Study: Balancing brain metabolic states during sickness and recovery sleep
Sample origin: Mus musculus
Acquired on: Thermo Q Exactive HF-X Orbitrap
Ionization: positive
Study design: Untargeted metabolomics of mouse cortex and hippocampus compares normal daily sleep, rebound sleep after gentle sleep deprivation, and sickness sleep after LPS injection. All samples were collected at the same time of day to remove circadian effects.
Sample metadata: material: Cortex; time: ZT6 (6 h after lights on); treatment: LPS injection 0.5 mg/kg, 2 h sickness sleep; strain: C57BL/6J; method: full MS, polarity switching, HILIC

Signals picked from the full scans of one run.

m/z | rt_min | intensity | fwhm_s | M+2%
126.0660 | 24.25 | 4.1e5 | 5 | -
156.0765 | 24.25 | 4.0e5 | 6 | -
152.0815 | 24.25 | 3.7e5 | 5 | -
142.0609 | 24.25 | 3.1e5 | 6 | -
136.0867 | 24.25 | 2.9e5 | 5 | -
217.1066 | 24.39 | 2.5e6 | 55 | -
111.1166 | 24.48 | 1.8e6 | 60 | -
100.0754 | 24.48 | 9.5e5 | 833 | -
104.0704 | 24.52 | 5.0e6 | 7 | -
194.0842 | 24.52 | 3.9e6 | 27 | -
118.0860 | 24.52 | 3.4e6 | 17 | -
194.0842 | 24.61 | 3.7e6 | 5 | -
86.0598 | 24.61 | 1.0e6 | 63 | -
114.0660 | 24.63 | 3.8e6 | 7 | -
98.0711 | 24.65 | 1.2e6 | 5 | -
112.0867 | 24.65 | 1.1e6 | 5 | -
140.0815 | 24.65 | 7.8e5 | 5 | -
122.0710 | 24.65 | 6.1e5 | 5 | -
137.0819 | 24.65 | 6.1e5 | 6 | -
110.0710 | 24.65 | 6.1e5 | 5 | -
97.0758 | 24.65 | 4.0e5 | 6 | -
136.0867 | 24.65 | 3.9e5 | 5 | -
163.0975 | 24.65 | 3.6e5 | 6 | -
123.0663 | 24.65 | 3.5e5 | 8 | -
104.0704 | 24.67 | 4.7e6 | 7 | -
85.0758 | 24.77 | 1.2e6 | 5 | -
103.0863 | 24.77 | 3.0e5 | 5 | -
194.0841 | 24.79 | 4.0e6 | 11 | -
112.0866 | 24.79 | 6.8e5 | 5 | -
110.0710 | 24.79 | 5.3e5 | 5 | -
171.1124 | 24.80 | 5.0e6 | 32 | -
130.1588 | 24.84 | 3.1e6 | 29 | -
104.0703 | 24.86 | 5.4e6 | 11 | -
132.1016 | 24.86 | 1.5e6 | 86 | -
86.0598 | 24.92 | 9.6e5 | 14 | -
239.1384 | 24.96 | 5.2e6 | 49 | -
118.0860 | 24.96 | 3.9e6 | 49 | -
104.0704 | 24.98 | 5.4e6 | 9 | -
98.0711 | 24.98 | 1.4e6 | 8 | -
85.0758 | 24.98 | 6.7e5 | 5 | -
122.0710 | 24.98 | 4.3e5 | 5 | -
194.0842 | 25.09 | 4.1e6 | 16 | -
85.0758 | 25.13 | 1.4e6 | 5 | -
103.0864 | 25.13 | 3.1e5 | 7 | -
194.0842 | 25.19 | 4.2e6 | 7 | -
98.0711 | 25.22 | 2.9e6 | 5 | -
112.0867 | 25.22 | 1.4e6 | 5 | -
73.0759 | 25.22 | 1.3e6 | 5 | -
140.0816 | 25.22 | 9.4e5 | 5 | -
84.0555 | 25.22 | 7.5e5 | 5 | -
137.0819 | 25.22 | 5.3e5 | 11 | -
97.0759 | 25.22 | 5.2e5 | 5 | -
126.0660 | 25.22 | 4.3e5 | 5 | -
156.0765 | 25.22 | 3.9e5 | 6 | -
117.0656 | 25.22 | 3.8e5 | 6 | -
87.0551 | 25.22 | 3.6e5 | 5 | -
128.0816 | 25.22 | 3.5e5 | 6 | -
179.0924 | 25.22 | 3.5e5 | 11 | -
100.0391 | 25.22 | 3.0e5 | 5 | -
167.0925 | 25.22 | 2.9e5 | 9 | -
152.0815 | 25.22 | 2.9e5 | 6 | -
104.0704 | 25.28 | 5.3e6 | 18 | -
112.0867 | 25.32 | 1.0e6 | 5 | -
110.0711 | 25.32 | 7.2e5 | 5 | -
85.0759 | 25.32 | 5.6e5 | 5 | -
122.0710 | 25.32 | 4.5e5 | 5 | -
111.0915 | 25.32 | 3.9e5 | 10 | -
136.0867 | 25.32 | 3.1e5 | 5 | -
130.1588 | 25.38 | 3.5e6 | 16 | -
166.0972 | 25.38 | 1.3e6 | 39 | -
86.0598 | 25.41 | 1.0e6 | 41 | -
194.0842 | 25.49 | 4.3e6 | 8 | -
130.1588 | 25.53 | 3.6e6 | 9 | -
104.0703 | 25.64 | 5.7e6 | 17 | -
118.0860 | 25.64 | 4.0e6 | 17 | -
194.0842 | 25.66 | 4.6e6 | 11 | -
85.0758 | 25.72 | 2.4e6 | 5 | -
110.0711 | 25.72 | 7.3e5 | 5 | -
104.0704 | 25.76 | 5.8e6 | 6 | -
130.1588 | 25.76 | 4.2e6 | 14 | -
239.1384 | 25.79 | 4.8e6 | 35 | -
118.0860 | 25.79 | 4.1e6 | 18 | -
85.0758 | 25.79 | 7.5e5 | 5 | -
212.0886 | 25.79 | 2.8e5 | 23 | -
104.0704 | 25.81 | 5.5e6 | 8 | -
85.0759 | 25.91 | 2.6e6 | 5 | -
98.0711 | 25.91 | 1.3e6 | 5 | -
110.0711 | 25.91 | 6.5e5 | 5 | -
112.0867 | 25.91 | 6.1e5 | 5 | -
76.0391 | 25.91 | 2.8e5 | 10 | -
